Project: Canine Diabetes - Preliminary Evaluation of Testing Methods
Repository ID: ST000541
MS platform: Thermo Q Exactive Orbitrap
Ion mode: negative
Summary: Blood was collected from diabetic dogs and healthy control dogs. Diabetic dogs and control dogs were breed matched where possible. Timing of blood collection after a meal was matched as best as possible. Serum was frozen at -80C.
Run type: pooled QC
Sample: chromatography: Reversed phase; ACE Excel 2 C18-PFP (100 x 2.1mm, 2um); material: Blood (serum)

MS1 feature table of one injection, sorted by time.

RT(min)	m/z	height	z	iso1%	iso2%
10.22	136.052	1.5e5	-	-	-
10.22	145.052	1.4e5	-	-	-
10.22	134.036	1.1e5	-	-	-
10.22	163.062	1.1e5	-	-	-
10.22	131.036	1.1e5	-	-	-
10.22	124.052	1.0e5	-	-	-
10.22	148.052	9.0e4	-	-	-
10.22	107.025	8.7e4	-	-	-
10.22	125.036	8.1e4	-	-	-
10.22	152.047	7.8e4	-	-	-
10.22	140.047	7.6e4	-	-	-
10.22	132.057	6.9e4	-	-	-
10.22	108.020	6.8e4	-	-	-
10.22	149.047	5.5e4	-	-	-
10.22	133.052	4.7e4	-	-	-
10.22	175.062	4.4e4	-	-	-
10.22	123.020	4.3e4	-	-	-
10.25	347.244	2.1e5	1	22	3
10.25	181.087	4.0e4	1	8	-
10.26	159.102	4.8e4	-	-	-
10.27	93.007	1.0e5	-	-	-
10.27	213.113	6.6e4	1	13	-
10.27	98.024	7.2e4	-	-	-
10.29	155.071	5.3e4	-	-	-
10.29	281.003	5.2e4	-	-	-
10.29	319.130	8.4e4	1	17	-
10.30	264.012	7.4e4	-	-	-
10.30	180.030	3.6e4	-	-	-
10.31	128.960	3.7e4	-	-	-
10.32	98.024	7.4e4	-	-	-
10.34	94.980	3.6e4	-	-	-
10.35	98.024	6.7e4	-	-	-
10.35	225.113	5.8e4	1	12	-
10.39	449.275	1.4e5	1	23	6
10.39	375.167	9.4e4	1	17	-
10.39	439.247	6.6e4	1	23	31
10.41	138.020	2.2e5	1	6	-
10.42	211.097	7.6e4	1	13	-
10.43	88.004	1.3e5	-	-	-
10.43	116.035	4.3e4	-	-	-
10.43	97.040	4.1e4	-	-	-
10.44	237.111	5.4e4	-	-	-
10.47	439.247	2.4e5	1	24	32
10.48	517.263	5.0e4	1	19	-
10.49	114.990	6.7e4	-	-	-
10.50	99.020	3.5e4	-	-	-
10.50	95.025	6.9e4	-	-	-
10.50	84.009	4.0e4	-	-	-
10.51	301.072	1.1e5	1	20	-
10.53	329.233	6.5e4	1	25	-
10.55	217.063	5.2e4	1	22	31
10.55	180.079	3.5e4	-	-	-
10.56	173.118	1.1e5	1	12	-
10.56	310.164	6.9e4	1	20	-
10.56	126.031	4.8e4	-	-	-
10.57	169.034	4.5e4	-	-	-
10.57	90.980	3.8e4	-	-	-
10.59	517.263	4.4e4	1	20	-
10.59	466.266	3.5e4	1	32	-
10.60	439.247	2.5e5	1	21	30
10.60	210.041	7.4e4	1	5	-
10.61	238.932	4.3e4	-	-	-
10.62	316.948	6.4e4	-	-	-
10.64	169.087	1.2e5	1	9	-
10.65	298.139	3.7e4	-	-	-
10.65	267.087	4.9e4	-	-	-
10.65	82.029	4.0e4	-	-	-
10.68	348.120	8.2e4	1	15	-
10.69	90.980	3.7e4	-	-	-
10.70	141.092	5.6e4	-	-	-
10.71	329.233	4.8e4	-	-	-
10.71	95.025	5.6e4	-	-	-
10.74	227.129	6.6e4	1	12	-
10.74	136.052	2.0e5	-	-	-
10.74	127.051	5.7e4	-	-	-
10.74	117.020	5.6e4	-	-	-
10.74	138.031	3.9e4	-	-	-
10.75	225.150	1.2e5	1	15	-
10.77	260.916	3.6e4	-	-	-
10.80	165.979	5.4e4	-	-	-
10.81	189.931	6.8e4	-	-	-
10.83	146.966	1.4e5	-	-	-
10.83	94.925	4.4e4	-	-	-
10.84	136.895	4.0e4	-	-	-
10.84	90.980	3.7e4	-	-	-
10.84	169.087	8.2e4	-	-	-
10.84	489.104	3.9e4	1	26	-
10.85	129.976	1.8e5	-	-	-
10.85	147.068	3.7e4	-	-	-
10.87	164.084	5.0e4	-	-	-
10.87	314.184	9.3e4	-	-	-
10.87	334.149	4.3e4	-	-	-
10.87	80.025	3.7e4	-	-	-
10.88	356.013	1.2e5	-	-	-
10.88	434.101	7.4e4	-	-	-
10.88	155.866	5.6e4	-	-	-
10.88	545.239	2.3e5	-	-	-
10.88	376.069	2.0e5	-	-	-
10.88	303.134	1.5e5	1	23	-
10.88	730.382	1.1e5	1	43	-
10.88	358.010	9.3e4	-	-	-
10.88	350.098	7.0e4	-	-	-
10.88	344.120	4.5e4	-	-	-
10.88	327.129	4.4e4	-	-	-
10.88	736.397	2.2e5	1	40	-
10.88	328.116	1.9e5	1	11	-
10.88	131.036	1.9e5	-	-	-
10.88	333.145	1.7e5	-	-	-
10.88	124.052	1.5e5	-	-	-
10.88	132.057	1.1e5	-	-	-
10.88	98.995	9.8e4	-	-	-
10.88	229.062	8.6e4	-	-	-
10.88	613.226	8.0e4	-	-	-
10.88	561.211	7.8e4	-	-	-
10.88	150.067	7.5e4	-	-	-
10.88	367.198	7.5e4	-	-	-
10.88	311.172	6.3e4	-	-	-
10.88	161.046	5.9e4	-	-	-
10.88	564.293	4.9e4	-	-	-
10.88	541.227	4.5e4	-	-	-
10.88	150.031	4.3e4	-	-	-
10.89	149.047	7.0e4	-	-	-
10.89	326.172	5.9e4	-	-	-
10.89	141.031	4.9e4	-	-	-
10.89	191.057	4.6e4	-	-	-
10.89	496.071	4.1e4	-	-	-
10.89	356.086	8.6e4	-	-	-
10.89	798.369	7.8e4	1	59	-
10.89	804.386	4.8e4	-	-	-
10.89	748.352	4.8e4	-	-	-
10.89	746.353	4.7e4	-	-	-
10.89	983.509	4.6e4	-	-	-
10.89	546.242	4.5e4	-	-	-
10.89	229.771	4.0e4	-	-	-
10.89	428.085	1.9e5	1	13	-
10.89	361.101	1.2e5	1	14	-
10.89	350.069	8.6e4	-	-	-
10.89	378.070	7.8e4	-	-	-
10.89	155.860	6.3e4	-	-	-
10.89	431.228	5.2e4	-	-	-
10.89	444.058	5.1e4	-	-	-
10.89	814.340	4.1e4	-	-	-
10.89	193.073	4.0e4	-	-	-
10.90	156.270	1.0e5	-	-	-
10.90	367.117	1.0e5	-	-	-
10.90	336.154	5.5e4	-	-	-
10.90	619.245	5.0e4	-	-	-
10.90	230.505	5.0e4	-	-	-
10.90	314.102	4.0e4	-	-	-
10.90	332.064	3.8e4	-	-	-
10.90	291.098	4.3e4	-	-	-
10.90	489.104	3.5e4	-	-	-
10.91	187.134	1.7e5	1	12	-
10.93	309.171	8.9e4	1	18	-
10.94	114.990	6.9e4	-	-	-
10.94	94.925	4.6e4	-	-	-
10.94	128.960	3.6e4	-	-	-
10.96	365.210	2.1e5	1	20	28
10.96	459.191	7.3e4	1	20	-
10.96	387.192	7.0e4	1	25	39
10.96	465.208	6.1e4	1	23	-
10.96	107.044	1.2e5	-	-	-
10.96	107.025	9.7e4	-	-	-
10.96	125.036	9.5e4	-	-	-
10.96	140.047	8.7e4	-	-	-
10.96	113.035	7.6e4	-	-	-
10.96	123.056	5.9e4	-	-	-
10.96	119.025	5.6e4	-	-	-
10.96	166.062	3.9e4	-	-	-
10.97	122.036	2.1e5	1	6	-
10.97	110.036	1.7e5	-	-	-
10.97	120.057	1.4e5	1	8	-
10.97	134.036	1.3e5	-	-	-
10.97	148.052	1.2e5	1	7	-
10.97	121.052	9.0e4	-	-	-
10.97	111.020	8.4e4	-	-	-
10.97	164.047	6.0e4	-	-	-
10.97	123.020	4.5e4	-	-	-
10.97	138.067	4.2e4	-	-	-
10.97	177.078	3.6e4	-	-	-
10.97	203.129	4.6e4	-	-	-
10.97	90.980	4.0e4	-	-	-
10.99	229.144	2.5e5	1	9	-
10.99	378.918	4.6e4	-	-	-
11.00	92.928	6.9e4	-	-	-
11.03	232.915	7.2e4	-	-	-
11.05	98.024	7.3e4	-	-	-
11.05	310.931	1.0e5	-	-	-
11.05	93.007	1.0e5	-	-	-
11.07	439.247	1.7e5	1	22	-
11.07	450.279	9.8e4	-	-	-
11.07	170.944	8.9e4	-	-	-
11.07	101.024	4.0e4	-	-	-
11.07	197.963	1.2e5	-	-	-
11.07	459.191	8.4e4	1	20	-
11.08	365.210	2.1e5	1	19	31
11.08	465.208	6.4e4	1	26	-
11.08	387.192	6.2e4	-	-	-
11.09	403.270	6.8e4	1	27	-
11.09	441.244	5.6e4	1	34	-
11.11	180.079	9.9e4	-	-	-
11.11	173.118	4.0e4	-	-	-
11.12	179.071	1.8e5	-	-	-
11.12	181.088	4.7e4	-	-	-
11.12	238.932	4.3e4	-	-	-
11.13	320.886	3.8e4	-	-	-
11.14	316.948	5.7e4	-	-	-
11.14	307.130	9.3e4	1	19	-
11.15	190.051	3.8e4	-	-	-
11.17	239.060	1.7e5	-	-	-
11.19	356.133	1.0e5	1	17	-
11.19	139.999	4.5e4	-	-	-
11.19	75.008	4.7e4	-	-	-
11.20	401.088	5.7e4	1	18	-
11.21	237.074	1.1e5	1	12	-
11.21	125.097	8.6e4	-	-	-
11.21	211.134	6.4e4	1	13	-
11.23	95.025	6.5e4	-	-	-
11.23	82.029	3.9e4	-	-	-
11.24	88.004	9.8e4	-	-	-
11.24	118.041	8.9e4	-	-	-
11.24	91.030	6.6e4	-	-	-
11.24	120.020	4.2e4	-	-	-
11.25	98.024	7.4e4	-	-	-
11.27	258.916	8.1e4	-	-	-
11.29	148.919	1.2e5	-	-	-
11.30	199.097	7.6e4	-	-	-
11.30	356.132	1.0e5	1	21	-
11.30	272.187	3.6e4	-	-	-
11.31	189.931	9.2e4	-	-	-
11.32	290.197	1.5e5	-	-	-
11.32	237.113	3.7e4	-	-	-
11.32	187.134	9.5e4	1	9	-
11.32	280.168	4.8e4	-	-	-
11.34	190.948	4.9e4	-	-	-
11.35	188.951	8.3e4	-	-	-
11.35	229.144	3.6e4	-	-	-
11.36	93.007	9.7e4	-	-	-
11.37	136.895	6.0e4	-	-	-
11.37	207.931	3.8e4	-	-	-
11.38	152.035	4.2e4	-	-	-
11.38	102.949	6.2e4	-	-	-
11.39	329.233	2.4e5	1	22	-
11.40	88.988	2.4e5	-	-	-
11.40	88.004	8.6e4	-	-	-
11.41	104.954	1.8e5	-	-	-
11.41	90.933	4.9e4	-	-	-
11.42	180.900	1.1e5	-	-	-
11.42	182.897	3.5e4	-	-	-
11.42	92.007	2.5e5	-	-	-
11.42	129.976	2.2e5	-	-	-
11.42	119.947	1.8e5	-	-	-
11.42	146.966	1.5e5	-	-	-
11.42	194.924	1.3e5	-	-	-
11.42	145.942	6.5e4	-	-	-
11.42	221.082	6.2e4	-	-	-
11.42	260.916	6.1e4	-	-	-
11.42	121.944	5.7e4	-	-	-
11.42	231.931	1.0e5	-	-	-
11.42	102.933	5.5e4	-	-	-
11.42	136.910	5.3e4	-	-	-
11.42	188.933	4.9e4	-	-	-
11.42	91.026	4.1e4	-	-	-
11.42	311.186	3.6e4	-	-	-
11.43	126.881	6.3e4	-	-	-
11.43	190.051	5.9e4	-	-	-
11.43	264.124	4.4e4	-	-	-
11.44	429.082	4.9e4	-	-	-
11.44	160.063	3.8e4	-	-	-
11.44	759.214	3.6e4	-	-	-
11.44	501.080	1.0e5	-	-	-
11.44	507.096	5.4e4	-	-	-
11.44	389.116	4.7e4	-	-	-
11.44	229.424	4.4e4	-	-	-
11.44	517.053	3.8e4	-	-	-
11.44	315.180	1.7e5	-	-	-
11.44	123.902	7.5e4	-	-	-
11.44	125.900	5.0e4	-	-	-
11.44	138.860	4.2e4	-	-	-
11.44	135.031	4.1e4	-	-	-
11.44	439.035	3.8e4	-	-	-
11.45	145.052	2.3e5	-	-	-
11.45	163.063	2.2e5	-	-	-
11.45	130.041	1.7e5	-	-	-
11.45	373.128	1.5e5	-	-	-
11.45	319.130	1.1e5	-	-	-
11.45	157.052	9.2e4	-	-	-
11.45	108.020	8.6e4	-	-	-
11.45	149.047	8.1e4	-	-	-
11.45	159.067	7.3e4	-	-	-
11.45	423.094	7.1e4	-	-	-
11.45	440.193	6.7e4	-	-	-
11.45	121.041	5.3e4	-	-	-
11.45	144.992	5.1e4	-	-	-
11.45	119.036	5.0e4	-	-	-
11.45	147.068	4.9e4	-	-	-
11.45	179.058	3.7e4	-	-	-
11.45	88.988	2.6e5	-	-	-
11.45	363.091	2.5e5	-	-	-
11.45	362.098	1.3e5	-	-	-
11.45	152.046	8.3e4	-	-	-
11.45	361.162	6.2e4	-	-	-
11.45	340.115	2.1e5	-	-	-
11.45	934.403	1.9e5	-	-	-
11.45	360.157	1.3e5	-	-	-
11.45	707.201	1.2e5	1	19	60
11.45	645.232	6.9e4	-	-	-
11.45	698.250	6.6e4	-	-	-
11.45	275.069	5.1e4	-	-	-
11.46	434.097	1.1e5	-	-	-
11.46	400.124	7.7e4	-	-	-
11.46	366.131	7.5e4	-	-	-
11.46	691.232	2.5e5	-	-	-
11.46	965.338	9.7e4	1	35	89
11.46	98.995	6.8e4	-	-	-
11.46	100.003	2.1e5	-	-	-
11.46	96.969	1.8e5	-	-	-
11.46	388.113	1.8e5	-	-	-
11.46	116.050	1.2e5	-	-	-
11.46	384.168	6.0e4	-	-	-
11.46	201.150	3.8e4	-	-	-
11.47	449.065	1.9e5	-	-	-
11.47	429.006	1.8e5	-	-	-
11.47	697.246	1.7e5	-	-	-
11.47	431.004	1.4e5	-	-	-
11.47	164.836	1.3e5	-	-	-
11.47	417.128	7.4e4	-	-	-
11.47	185.072	7.3e4	-	-	-
11.47	364.094	6.2e4	-	-	-
11.47	692.234	1.0e5	-	-	-
11.47	697.174	9.3e4	-	-	-
11.47	699.172	5.6e4	-	-	-
11.47	453.062	4.9e4	-	-	-
11.48	93.007	1.3e5	-	-	-
11.48	451.067	9.6e4	-	-	-
11.48	423.064	5.0e4	-	-	-
11.48	141.031	4.8e4	-	-	-
11.48	155.108	4.4e4	-	-	-
11.48	450.069	4.2e4	-	-	-
11.48	166.062	4.1e4	-	-	-
11.48	161.046	4.1e4	-	-	-
11.48	150.031	3.6e4	-	-	-
11.48	197.061	2.3e5	-	-	-
11.48	501.080	1.1e5	1	23	-
11.48	429.082	6.3e4	-	-	-
11.48	126.881	5.9e4	-	-	-
11.48	507.096	5.8e4	-	-	-
11.49	170.871	1.1e5	-	-	-
11.49	172.868	6.1e4	-	-	-
11.49	248.980	5.0e4	-	-	-
11.49	213.015	1.2e5	-	-	-
11.49	82.971	6.9e4	-	-	-
11.49	125.036	6.6e4	-	-	-
11.49	127.051	4.4e4	-	-	-
11.50	197.963	1.4e5	-	-	-
11.50	146.961	1.1e5	-	-	-
11.50	114.990	7.1e4	-	-	-
11.50	75.008	4.6e4	-	-	-
11.51	88.988	2.0e5	-	-	-
11.51	88.004	7.9e4	-	-	-
11.52	188.933	5.1e4	-	-	-
11.53	158.979	1.4e5	-	-	-
11.54	89.024	1.2e5	-	-	-
11.54	232.915	5.7e4	-	-	-
11.54	92.007	2.5e5	-	-	-
11.56	331.249	7.6e4	1	23	-
11.56	270.207	3.9e4	-	-	-
11.57	175.959	1.2e5	-	-	-
11.57	201.150	7.4e4	1	12	-
11.58	310.931	9.0e4	-	-	-
11.59	176.960	4.6e4	-	-	-
11.59	258.916	8.7e4	-	-	-
11.59	343.225	5.2e4	-	-	-
11.59	136.910	5.1e4	-	-	-
11.60	248.960	1.8e5	-	-	-
11.60	164.957	8.7e4	-	-	-
11.60	180.900	1.1e5	-	-	-
11.60	378.918	4.0e4	-	-	-
11.61	166.924	1.1e5	-	-	-
11.61	93.007	1.1e5	-	-	-
11.63	148.052	9.3e4	-	-	-
11.63	121.052	7.9e4	-	-	-
11.63	304.914	5.8e4	-	-	-
11.64	92.007	2.4e5	-	-	-
11.64	170.944	8.4e4	-	-	-
11.64	196.025	9.8e4	-	-	-
11.64	251.092	7.0e4	-	-	-
11.64	207.103	6.9e4	1	18	-
11.64	459.192	4.3e4	1	33	-
11.66	253.144	8.6e4	1	18	-
11.66	120.020	3.6e4	-	-	-
11.66	465.208	5.6e4	1	24	-
11.67	365.210	1.4e5	1	23	33
11.67	178.949	7.8e4	-	-	-
11.67	387.192	5.3e4	1	21	30
11.67	237.113	3.6e4	-	-	-
11.68	127.874	3.7e4	-	-	-
11.70	201.150	6.1e4	1	16	-
11.70	331.250	1.1e5	1	22	-
11.74	207.931	4.2e4	-	-	-
